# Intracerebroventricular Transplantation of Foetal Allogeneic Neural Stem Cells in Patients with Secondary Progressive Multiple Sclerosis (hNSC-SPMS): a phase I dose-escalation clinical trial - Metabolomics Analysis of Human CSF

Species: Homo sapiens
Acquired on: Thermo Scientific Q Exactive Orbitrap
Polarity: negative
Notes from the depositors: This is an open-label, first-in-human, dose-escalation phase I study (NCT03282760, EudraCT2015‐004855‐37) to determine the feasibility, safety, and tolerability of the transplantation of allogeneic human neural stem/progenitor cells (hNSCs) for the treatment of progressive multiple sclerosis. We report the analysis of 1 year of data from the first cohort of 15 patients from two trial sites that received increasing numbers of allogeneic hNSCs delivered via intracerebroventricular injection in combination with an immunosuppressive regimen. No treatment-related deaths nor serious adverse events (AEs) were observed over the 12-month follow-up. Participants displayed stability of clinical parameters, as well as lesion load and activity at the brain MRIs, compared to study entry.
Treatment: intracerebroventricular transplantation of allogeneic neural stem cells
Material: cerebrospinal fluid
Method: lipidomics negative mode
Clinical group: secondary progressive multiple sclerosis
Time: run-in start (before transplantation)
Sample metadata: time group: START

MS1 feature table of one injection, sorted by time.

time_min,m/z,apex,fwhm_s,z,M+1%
1.45,239.0593,5.7e7,6,-,-
1.45,224.0282,2.8e7,5,1,7
1.45,225.0249,1.6e7,6,1,2
1.45,240.0589,7.5e6,6,1,9
1.45,241.0563,5.9e6,5,1,3
1.45,321.0502,2.5e5,4,1,32
1.45,438.8263,1.9e5,5,-,-
1.45,315.0750,1.1e5,6,-,-
1.45,283.0855,1.3e5,6,-,-
1.51,222.6782,2.6e5,2,-,-
1.51,223.3759,3.1e5,2,-,-
1.58,225.0073,4.1e5,7,-,-
1.68,314.0787,2.1e6,4,-,-
1.68,331.0527,2.7e5,5,-,-
1.72,473.2181,1.5e6,5,1,28
1.77,299.0808,4.4e6,5,-,-
1.77,300.0802,6.1e5,5,1,11
1.77,301.0776,4.4e5,5,1,7
1.77,285.0653,2.8e5,5,-,-
1.77,209.0303,1.2e5,6,-,-
1.77,167.0192,2.5e5,6,-,-
1.87,297.1530,1.8e5,12,1,19
1.89,301.0058,1.2e5,7,-,-
1.90,371.0660,1.1e6,7,1,27
1.90,359.0477,1.6e5,5,1,23
1.98,151.0053,1.4e6,4,1,3
1.98,150.0116,6.6e5,4,-,-
1.99,150.0080,2.0e6,4,-,-
1.99,167.0367,1.8e6,4,1,5
2.00,297.0471,1.5e7,6,-,-
2.00,299.0438,2.1e6,6,-,-
2.00,135.0471,1.5e5,5,-,-
2.00,301.0407,1.1e5,5,-,-
2.01,389.0766,3.4e7,3,1,34
2.01,313.0786,1.8e7,6,1,21
2.01,298.0466,3.1e6,5,-,-
2.01,449.0976,1.7e6,3,1,32
2.01,435.0819,1.2e6,3,1,29
2.01,425.0533,1.2e6,4,1,30
2.01,449.0435,7.7e5,3,1,34
2.01,317.0369,7.3e5,4,-,-
2.01,393.0692,4.0e5,3,1,15
2.01,599.0603,3.9e5,2,1,60
2.01,671.1000,3.7e5,2,1,58
2.01,315.0582,3.7e5,24,-,-
2.01,452.0723,3.4e5,4,1,31
2.01,300.0431,2.9e5,5,1,11
2.01,471.0797,2.6e5,3,1,29
2.01,433.0663,2.2e5,4,1,30
2.01,521.0828,2.1e5,3,1,44
2.01,318.0359,1.8e5,3,-,-
2.01,505.0518,1.7e5,3,1,44
2.01,319.0333,1.2e5,3,-,-
2.01,317.0715,1.2e5,5,-,-
2.01,312.1724,1.3e5,5,1,9
2.04,311.1689,5.5e5,7,-,-
2.04,205.1592,1.3e5,4,1,18
2.10,199.1697,1.4e5,48,1,15
2.17,325.1843,4.6e5,7,1,21
2.17,224.0321,1.4e5,5,-,-
2.18,403.0920,3.1e6,4,1,30
2.18,361.2596,1.5e5,5,1,20
2.21,242.0609,1.4e5,3,-,-
2.22,225.0310,1.6e6,4,1,1
2.22,223.3755,8.5e5,3,1,15
2.22,241.0629,5.4e5,3,-,-
2.22,222.6783,5.3e5,3,-,-
2.22,222.6836,3.7e5,3,-,-
2.22,497.0929,2.9e5,5,1,44
2.22,321.0502,2.8e5,4,1,32
2.22,239.4453,2.5e5,3,-,-
2.22,165.2612,1.9e5,5,-,-
2.22,243.0532,1.2e5,5,-,-
2.23,226.0282,3.9e5,5,-,-
2.23,149.1983,1.6e5,4,-,-
2.23,389.8778,1.5e5,3,1,25
2.23,238.6715,1.4e5,4,-,-
2.23,432.0328,1.3e5,7,-,-
2.23,164.8172,1.2e5,4,-,-
2.24,240.0635,5.8e5,9,-,-
2.24,373.0993,1.8e5,7,1,26
2.26,140.0705,1.2e5,82,-,-
2.28,387.0974,4.1e5,5,1,33
2.28,433.3170,1.3e5,13,-,-
2.30,339.2000,2.8e5,7,-,-
2.30,165.0399,5.5e7,5,1,4
2.30,149.0084,4.4e7,5,1,3
2.30,166.0395,6.0e6,5,1,6
2.30,150.0080,4.6e6,5,1,6
2.30,209.0665,1.7e6,6,1,6
2.30,167.0192,3.5e5,5,-,-
2.30,150.9877,3.2e5,10,-,-
2.30,210.0659,1.8e5,4,-,-
2.30,469.0872,1.7e5,4,1,47
2.30,247.0439,1.3e5,4,-,-
2.30,152.9670,1.3e5,4,-,-
2.30,423.0737,1.1e5,5,-,-
2.31,373.0452,4.1e6,12,1,28
2.31,165.2612,1.8e5,6,-,-
2.32,164.8175,1.3e5,3,-,-
2.32,283.1663,1.1e5,83,1,26
2.34,389.0766,6.5e7,5,1,34
2.34,393.0690,7.4e5,6,1,16
2.34,471.0799,5.7e5,5,1,26
2.34,509.0100,3.5e5,4,1,42
2.34,282.9948,2.8e5,10,-,-
2.34,318.0360,2.7e5,5,-,-
2.34,319.0334,2.1e5,5,-,-
2.34,388.2714,1.9e5,4,1,36
2.34,226.9865,1.8e5,6,-,-
2.34,389.8747,1.7e5,4,1,39
2.34,429.0464,1.3e5,6,-,-
2.35,449.0434,5.1e6,4,1,35
2.35,449.0976,3.2e6,5,1,30
2.35,599.0603,2.0e6,4,1,53
2.35,435.0820,2.0e6,7,1,29
2.35,671.1000,1.8e6,4,1,60
2.35,425.0533,1.8e6,6,1,28
2.35,317.0369,1.4e6,6,-,-
2.35,377.0039,7.9e5,5,1,28
2.35,224.0322,4.0e5,3,-,-
2.35,523.0807,3.8e5,5,1,39
2.35,304.9644,3.2e5,4,-,-
2.35,452.0724,3.2e5,14,1,35
2.35,509.0644,3.0e5,4,1,45
2.35,359.0842,2.7e5,12,1,20
2.35,743.1396,2.3e5,5,1,68
2.35,419.0504,2.0e5,5,1,36
2.35,347.0112,1.6e5,4,-,-
2.35,531.0460,1.5e5,4,1,33
2.35,375.0249,1.4e5,6,-,-
2.35,581.0487,1.3e5,4,1,52
2.35,437.0252,1.3e5,4,1,31
2.35,507.0307,1.2e5,6,-,-
2.35,457.0644,1.1e5,5,-,-
2.35,232.9243,1.1e5,4,-,-
2.36,433.0663,4.0e5,7,1,33
2.36,575.0702,2.4e5,4,1,43
2.36,431.3016,2.1e5,9,1,29
2.36,645.3173,3.0e5,4,1,54
2.36,166.0863,2.0e5,30,-,-
2.36,389.8801,1.1e5,4,-,-
2.36,337.2364,1.1e5,5,-,-
2.39,313.0960,1.1e5,2,-,-
2.40,695.3123,4.7e5,4,1,48
2.40,205.1590,2.3e5,6,1,19
2.42,389.2910,7.2e5,6,-,-
2.43,571.1114,6.3e5,7,1,46
2.43,581.1404,4.7e5,6,1,52
2.43,395.0686,2.7e5,4,1,40
2.43,316.0754,2.2e5,4,-,-
2.43,135.0470,1.2e5,4,-,-
2.44,224.0279,3.6e7,12,-,-
2.44,637.0343,1.9e5,6,1,41
2.46,636.0369,1.2e5,7,-,-
2.47,463.0590,6.1e5,5,1,38
2.47,283.0857,2.6e5,24,-,-
2.48,227.2012,6.7e5,6,1,16
2.48,662.0559,1.2e5,7,-,-
2.51,331.0527,1.7e5,6,-,-
2.51,525.0595,1.2e5,9,-,-
2.52,403.0920,8.0e6,4,1,30
2.52,387.0609,3.4e5,5,-,-
2.52,567.0885,1.2e5,2,1,48
2.53,223.3759,1.4e6,4,1,16
2.53,222.6782,8.0e5,5,-,-
2.53,239.4461,4.7e5,4,-,-
2.53,222.6838,4.6e5,5,-,-
2.53,449.0610,4.0e5,15,-,-
2.53,238.6714,2.8e5,5,-,-
2.53,238.6774,1.6e5,3,-,-
2.53,447.1185,1.3e5,15,-,-
2.54,223.0279,2.8e8,13,-,-
2.54,239.0593,9.4e7,12,-,-
2.54,225.0249,2.8e7,13,1,3
2.54,240.0587,1.2e7,12,1,11
2.54,241.0563,9.9e6,12,1,2
2.54,226.0242,2.2e6,13,1,13
2.54,150.0079,1.2e6,8,-,-
2.54,361.2597,4.7e5,3,-,-
2.54,321.0502,4.6e5,10,1,33
2.54,438.8263,3.4e5,13,-,-
2.54,158.9744,3.3e5,34,-,-
2.54,865.2151,3.1e5,3,1,61
2.54,141.0157,2.1e5,11,-,-
2.54,206.9961,1.9e5,10,-,-
2.54,335.5709,1.7e5,11,-,-
2.54,228.9657,1.4e5,15,-,-
2.56,923.2398,1.8e7,5,1,88
2.56,593.1224,1.8e6,4,-,-
2.56,743.1392,1.4e6,4,1,64
2.56,815.1798,8.4e5,2,1,79
2.56,595.1206,6.3e5,5,1,28
2.56,431.0331,4.6e5,25,-,-
2.56,301.0055,3.7e5,15,1,27
2.56,930.2331,3.6e5,2,-,-
2.56,611.1324,3.5e5,4,1,56
2.56,683.1724,3.2e5,3,-,-
2.56,833.1889,2.8e5,2,-,-
2.56,524.1117,2.7e5,9,-,-
2.56,545.1180,2.3e5,9,-,-
2.56,343.0527,1.6e5,12,-,-
2.56,835.1880,1.2e5,5,-,-
2.56,393.0702,1.1e5,5,-,-
2.57,223.1224,1.4e5,8,-,-
2.57,460.8433,1.2e5,12,-,-
2.57,849.2198,1.1e5,7,-,-
2.57,598.0804,1.1e5,18,-,-
2.58,499.0715,1.7e5,6,-,-
2.58,226.0067,1.7e5,17,-,-
2.60,135.0469,2.2e5,2,-,-
2.60,745.3872,1.6e5,5,1,62
2.60,227.0038,1.3e5,20,-,-
2.60,283.2642,4.4e6,6,1,19
2.60,645.1303,4.2e5,5,-,-
2.60,655.1591,3.9e5,5,-,-
2.60,647.1290,2.8e5,4,1,48
2.60,656.1594,2.6e5,5,-,-
2.62,387.0974,9.2e5,5,1,31
2.62,241.2169,3.1e5,34,-,-
2.63,447.0641,1.6e6,19,1,34
2.64,507.0855,7.0e5,5,1,41
2.64,493.0684,1.4e5,6,-,-
2.64,417.3227,1.3e5,9,-,-
2.65,475.1310,1.4e5,9,-,-
2.66,358.0137,1.4e5,14,-,-
2.67,602.0890,6.9e5,4,1,47
2.67,158.9743,3.3e5,6,-,-
2.67,579.0674,1.7e5,7,1,43
2.67,893.1563,1.6e5,6,-,-
2.67,895.1547,1.6e5,5,-,-
2.67,699.0761,1.2e5,5,-,-
2.68,449.0435,8.0e6,6,1,37
2.68,575.0698,9.0e5,5,1,42
2.68,623.1254,2.8e5,4,1,56
2.68,531.0466,1.8e5,4,-,-
2.68,894.1566,1.5e5,4,-,-
2.68,659.0265,1.4e5,8,-,-
2.68,333.1381,1.2e5,14,-,-
2.69,460.0932,2.7e5,11,-,-
2.69,1001.2166,1.9e5,5,1,87
2.69,396.0693,1.2e5,9,-,-
2.69,656.1238,1.1e5,4,-,-
2.70,509.0642,4.7e5,7,1,41
2.70,595.1556,1.2e5,10,-,-
2.72,377.0036,1.2e6,8,1,28
2.72,695.3121,1.0e6,4,1,39
2.72,304.9643,4.4e5,8,-,-
2.72,347.0112,3.2e5,7,-,-
2.72,604.0863,2.3e5,8,1,53
2.72,274.9719,1.5e5,8,-,-
2.72,998.2575,1.4e5,11,1,84
2.72,232.9240,1.3e5,6,-,-
2.73,297.0471,1.9e7,22,-,-
2.73,311.0993,1.7e6,7,-,-
2.73,222.6782,7.8e5,6,-,-
2.73,581.1401,5.2e5,9,-,-
2.73,357.0138,4.9e5,17,-,-
2.73,395.0687,4.3e5,7,-,-
2.73,582.1403,3.6e5,5,1,42
2.73,158.9744,3.6e5,32,-,-
2.73,317.0721,2.2e5,17,-,-
2.73,221.0486,1.9e5,14,-,-
2.73,337.2363,1.8e5,8,-,-
2.73,141.0157,1.8e5,7,-,-
2.73,222.9354,1.7e5,5,-,-
2.73,437.0250,1.3e5,8,-,-
2.75,255.2328,9.9e6,9,1,18
2.75,314.0778,5.1e6,22,-,-
2.75,298.0461,3.6e6,22,-,-
2.75,299.0437,2.5e6,22,-,-
2.75,150.0079,7.3e5,6,-,-
2.75,571.1115,6.0e5,9,1,42
2.75,535.1342,3.9e5,25,-,-
2.75,312.0987,3.3e5,7,-,-
2.75,719.1496,2.6e5,3,-,-
2.75,301.0410,1.6e5,9,-,-
2.77,509.0095,4.5e5,4,1,32
2.77,1061.1840,1.7e5,4,1,101
2.78,389.2910,2.2e6,5,1,22
2.78,599.0601,1.5e6,10,1,54
2.78,463.0604,9.0e5,8,1,40
2.78,635.0368,7.6e5,4,1,54
2.78,300.0254,4.7e5,37,-,-
2.78,662.0553,3.1e5,4,1,44
2.78,717.3568,2.7e5,8,1,61
2.78,639.0329,1.4e5,5,-,-
2.78,755.1325,1.1e5,8,-,-
2.79,490.9975,1.6e5,15,-,-
2.79,733.0656,1.3e5,6,-,-
2.80,311.2953,1.2e5,4,-,-
2.80,525.1114,1.2e5,23,-,-
2.81,150.0079,6.7e5,3,-,-
2.81,511.1168,1.7e5,18,-,-
2.81,433.0112,1.6e5,8,-,-
2.81,523.0615,4.4e5,11,1,50
2.81,281.2488,3.3e5,9,1,19
2.82,545.1183,3.2e5,12,-,-
2.83,301.0231,3.6e5,14,-,-
2.83,358.0136,1.2e5,3,-,-
2.84,299.0264,2.2e6,37,-,-
2.84,150.0079,7.2e5,4,-,-
2.84,984.2066,1.7e5,9,1,81
2.84,460.8357,1.7e5,9,-,-
2.84,598.1008,1.3e5,3,-,-
2.84,242.1757,1.3e5,18,-,-
2.85,269.2485,2.4e5,8,-,-
2.85,529.1035,1.8e5,13,-,-
2.85,526.1342,1.6e5,12,-,-
2.85,551.1475,1.2e5,11,-,-
2.87,497.0925,2.6e6,12,1,37
2.87,543.1209,1.3e6,11,1,38
2.87,460.8438,2.7e5,7,-,-
2.87,653.0878,2.5e5,7,1,50
2.87,524.1123,2.4e5,11,-,-
2.87,582.0498,2.4e5,16,-,-
2.87,597.0792,2.3e5,6,-,-
2.87,583.0482,2.1e5,6,-,-
2.87,281.0157,2.0e5,5,-,-
2.87,208.9754,1.1e5,7,-,-
2.89,461.1161,4.2e8,10,1,43
2.89,923.2397,4.3e7,5,1,87
2.89,521.1368,2.7e7,10,1,42
2.89,389.0765,1.6e7,10,1,28
2.89,465.1094,8.3e6,10,1,22
2.89,371.0659,4.4e6,15,1,25
2.89,593.1223,4.4e6,5,1,49
2.89,743.1394,2.9e6,6,1,63
2.89,815.1789,1.6e6,5,1,65
2.89,460.0777,1.2e6,5,-,-
2.89,683.1729,8.3e5,5,1,63
2.89,525.1321,7.1e5,10,1,26
2.89,317.0368,6.3e5,11,1,23
2.89,833.1899,5.9e5,4,1,73
2.89,431.1236,4.4e5,10,1,41
2.89,1133.2237,4.0e5,6,1,92
2.89,431.0863,3.6e5,10,-,-
2.89,907.2288,3.2e5,3,-,-
2.89,745.3874,3.1e5,9,-,-
2.89,736.0934,2.6e5,6,-,-
2.89,339.0023,2.5e5,6,-,-
2.89,520.1028,2.4e5,8,-,-
2.89,461.3891,2.3e5,9,-,-
2.89,906.2296,2.3e5,6,-,-
2.89,393.0703,2.2e5,7,-,-
2.89,504.1219,2.1e5,7,1,47
2.89,905.2291,2.1e5,5,-,-
2.89,536.1346,1.8e5,23,-,-
2.89,579.1797,1.7e5,11,-,-
2.89,340.0012,1.3e5,6,-,-
2.89,507.1212,4.0e6,26,1,42
2.89,460.0947,5.4e5,4,-,-
2.89,359.0838,2.0e5,9,-,-
2.89,222.6830,1.2e5,9,-,-
2.91,313.0785,2.6e7,22,-,-
2.91,315.0751,3.5e6,22,1,16
2.91,167.0367,1.3e6,16,-,-
2.91,150.0080,1.2e6,5,1,7
2.91,151.0052,5.6e5,4,-,-
2.91,655.1590,5.3e5,9,1,60
2.91,645.1298,4.0e5,5,1,64
2.91,300.0434,3.9e5,5,-,-
2.91,135.0470,2.9e5,4,-,-
2.91,432.0881,1.8e5,5,-,-
2.91,672.1489,1.5e5,10,-,-
2.91,159.9450,1.5e5,22,-,-
2.91,338.9874,1.5e5,3,-,-
2.93,519.1026,3.1e5,21,-,-
2.94,1073.2563,7.1e5,9,1,107
2.94,655.0672,1.3e5,7,-,-
2.94,999.2582,1.2e5,6,-,-
2.95,746.3889,1.7e5,7,-,-
2.95,997.2595,1.5e5,3,-,-
2.95,522.3245,1.2e5,3,-,-
2.95,475.1311,3.0e5,5,1,43
2.97,283.2642,8.6e6,4,1,19
2.98,417.3226,1.9e5,5,1,29
2.98,365.2670,1.6e5,5,-,-
2.99,595.1550,2.5e5,7,1,57
3.00,655.1230,4.2e5,5,1,50
3.00,253.0751,2.0e5,6,-,-
3.01,166.0865,1.8e5,51,-,-
3.02,521.0826,5.8e7,9,1,49
3.02,445.0848,8.2e6,13,1,35
3.02,449.0433,4.4e6,5,1,33
3.02,611.1328,3.4e6,10,1,59
3.02,581.1040,2.7e6,9,1,49
3.02,647.1092,2.2e6,9,1,58
3.02,491.0902,1.9e6,5,1,38
3.02,1223.2731,1.3e6,3,1,106
3.02,674.1285,1.3e6,9,1,51
3.02,377.0037,1.2e6,8,1,28
3.02,419.0508,7.4e5,6,1,29
3.02,509.0644,4.9e5,9,1,37
3.02,304.9643,4.6e5,5,-,-
3.02,603.0862,4.0e5,9,1,49
3.02,695.1656,3.5e5,11,1,48
3.02,347.0111,3.2e5,5,1,24
3.02,551.1111,1.5e5,5,1,39
3.02,589.0702,1.4e5,5,-,-
